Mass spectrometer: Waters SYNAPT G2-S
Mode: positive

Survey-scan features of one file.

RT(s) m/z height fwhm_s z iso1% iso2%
596 796.745 3.8e2 10 - - -
596 539.354 3.8e2 37 - - -
596 549.355 3.4e2 7 - - -
597 151.097 5.6e2 11 - - -
597 820.657 3.7e2 11 1 67 -
599 409.271 7.3e3 4 - - -
599 495.309 5.8e2 30 - - -
599 395.171 4.0e2 9 - - -
600 548.425 1.7e3 6 2 73 -
600 539.913 1.0e3 5 2 54 -
600 1078.818 5.9e2 5 - - -
600 554.465 5.1e2 13 - - -
601 714.588 7.2e2 13 1 47 -
601 621.360 5.1e2 14 - - -
601 594.369 4.9e2 77 - - -
601 536.614 4.7e2 9 - - -
601 705.518 3.8e2 18 - - -
602 829.669 8.1e2 9 1 69 50
602 803.650 7.6e2 11 1 48 -
602 790.644 6.3e2 6 - - -
602 703.546 6.1e2 3 - - -
602 811.581 5.3e2 28 - - -
602 855.682 5.0e2 14 1 69 -
602 839.285 5.0e2 18 - - -
602 598.489 4.9e2 12 - - -
602 727.544 4.7e2 7 - - -
602 717.505 4.5e2 19 - - -
602 908.706 4.4e2 30 - - -
602 813.635 4.3e2 25 - - -
602 731.575 4.0e2 34 - - -
602 325.213 3.5e2 44 - - -
602 313.183 3.5e2 13 - - -
602 194.118 3.4e2 70 - - -
602 747.562 3.4e2 12 - - -
603 689.486 8.5e2 10 - - -
603 921.732 5.8e2 7 1 41 -
603 550.415 5.1e2 13 - - -
603 689.528 5.0e2 7 - - -
603 825.697 4.6e2 5 - - -
603 861.675 4.4e2 7 - - -
